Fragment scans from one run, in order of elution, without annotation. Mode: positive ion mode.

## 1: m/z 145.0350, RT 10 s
56.965	4
84.960	100
97.007	5
102.970	32
120.981	22
121.966	20
122.019	61

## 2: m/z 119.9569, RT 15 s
58.065	5
59.069	5
59.073	5
59.931	20
59.941	16
77.933	5
78.931	31
78.997	5
79.006	6
84.960	38
88.004	96
89.002	18
96.941	22
97.009	100
98.007	6
101.025	19
102.022	49
102.970	6
106.015	7
114.952	4
115.964	22
117.960	11

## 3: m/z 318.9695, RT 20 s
80.948	100
82.945	10
138.906	18
159.838	4
197.089	5
203.052	99
230.836	4
292.729	5

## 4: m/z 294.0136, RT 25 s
68.894	5
84.960	82
102.971	15
120.980	8
198.930	6
243.004	73
248.851	10
253.880	9
261.013	100
262.018	8
270.997	62
289.009	10

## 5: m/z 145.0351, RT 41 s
56.965	5
84.960	100
97.008	8
102.970	30
120.981	22
121.966	21
122.019	77

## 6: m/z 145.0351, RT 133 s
84.960	100
97.008	6
102.970	29
120.981	20
121.966	12
122.019	62

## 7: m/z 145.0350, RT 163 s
56.965	4
84.960	100
97.008	6
102.970	31
120.981	21
121.966	10
122.019	62

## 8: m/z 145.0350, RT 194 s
56.965	4
62.929	5
84.960	100
97.008	7
102.970	33
120.981	20
121.966	26
122.019	86

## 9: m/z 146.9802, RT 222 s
64.928	19
84.960	16
88.953	20
97.007	20
105.954	5
106.963	11
120.023	6
122.019	15
123.023	5
123.964	100
124.015	63
142.026	14

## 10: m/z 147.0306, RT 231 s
64.928	14
84.960	18
88.953	20
97.008	18
102.970	4
105.954	5
122.019	21
123.023	5
123.964	100
124.015	81
142.025	13

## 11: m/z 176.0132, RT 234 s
55.935	24
84.960	13
88.969	18
90.948	5
97.008	20
106.992	25
107.951	6
114.971	5
118.086	5
125.002	100
125.961	16
128.951	59
135.945	29
146.961	77
151.938	14
153.956	30
158.003	20
158.961	7
176.013	17

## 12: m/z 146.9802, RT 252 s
64.928	17
84.960	19
88.952	20
92.018	4
97.008	18
102.970	5
105.954	5
122.019	15
123.964	100
124.015	65
142.025	14

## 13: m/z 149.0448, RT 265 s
69.045	4
81.045	4
88.953	7
91.057	16
93.037	7
97.008	17
99.003	26
105.033	13
107.951	17
122.019	100
125.961	26
130.966	16
132.004	13
140.030	4
140.951	4
149.045	27

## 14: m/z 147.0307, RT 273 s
64.928	19
84.960	21
88.953	13
97.008	15
102.970	4
105.954	5
122.019	14
123.964	100
124.015	71
142.025	18

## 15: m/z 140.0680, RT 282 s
56.965	75
74.097	58
97.991	4
114.089	6
116.965	15
116.972	10
140.068	100

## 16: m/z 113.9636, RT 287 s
71.029	100
72.937	38
80.034	44
90.948	19
91.001	6
91.057	9
96.081	10
99.006	5
100.024	6
108.958	9
113.964	6

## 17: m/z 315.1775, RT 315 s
84.960	4
103.027	2
149.060	10
204.935	4
232.845	3
232.928	10
250.938	4
268.907	3
305.091	3
315.177	100

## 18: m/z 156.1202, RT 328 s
53.940	7
56.965	10
58.066	4
72.937	16
74.931	4
74.938	6
77.042	13
90.948	9
92.948	4
93.036	7
105.073	100
113.964	21
115.964	22
121.068	4
126.955	8
131.974	16
133.104	26
133.975	9
144.966	6

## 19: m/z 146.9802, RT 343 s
64.928	19
105.954	6
123.964	100
124.015	18
146.980	4

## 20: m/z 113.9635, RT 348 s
71.029	100
72.937	24
80.035	35
90.001	6
90.948	16
91.001	8
96.080	5
99.006	7
100.024	5
108.958	4
113.964	4

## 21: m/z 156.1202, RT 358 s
53.940	5
56.965	6
72.937	11
74.938	6
77.042	13
90.948	7
93.037	9
105.073	100
113.964	15
115.964	18
126.955	7
131.974	11
133.104	24
133.975	9
144.966	5

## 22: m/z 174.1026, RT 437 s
99.003	9
122.019	65
123.023	6
125.961	7
130.966	16
132.003	15
144.966	5
146.097	5
148.978	33
149.980	6
150.014	100
151.940	56
169.950	5
174.102	56

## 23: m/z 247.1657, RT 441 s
57.080	5
76.952	6
124.087	100

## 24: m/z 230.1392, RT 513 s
72.050	5
91.925	8
120.964	7
121.973	38
136.960	8
148.087	13
165.963	38
179.083	7
183.974	9
184.889	16
188.037	7
230.140	100

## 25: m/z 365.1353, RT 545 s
60.985	5
78.005	6
80.948	12
82.944	5
90.977	7
96.945	8
150.126	8
181.817	6
184.889	12
271.143	7
365.135	100

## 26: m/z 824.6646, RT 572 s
86.096	24
146.982	12
184.073	100

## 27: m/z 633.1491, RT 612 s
69.089	3
73.047	7
91.057	36
91.927	4
92.057	4
93.054	13
120.128	3
179.914	4
225.062	8
258.108	4
287.006	4
302.059	5
309.060	3
356.069	4
357.067	7
358.068	13
359.067	17
371.048	3
375.096	4
375.937	3
540.780	4
633.150	100

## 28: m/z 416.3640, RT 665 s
150.068	9
151.075	100
152.083	5
177.090	6
191.107	22
416.364	88

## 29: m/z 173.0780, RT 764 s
104.891	2
173.078	100

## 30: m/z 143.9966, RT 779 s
56.965	12
70.013	13
79.018	100
84.960	7
88.023	59
121.966	13

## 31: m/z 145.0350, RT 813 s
84.960	100
97.008	6
102.970	33
120.981	21
121.966	14
122.019	69

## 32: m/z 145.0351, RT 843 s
62.929	6
84.960	100
97.008	7
102.970	32
120.981	23
121.966	36
122.019	73

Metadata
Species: Homo sapiens
MS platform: Q Exactive
Method: Luna 1.6 um C18 Polar
Extract: 80% ethanol
Dose: dilution factor 125
Material: serum (NIST SRM 1950)
Title: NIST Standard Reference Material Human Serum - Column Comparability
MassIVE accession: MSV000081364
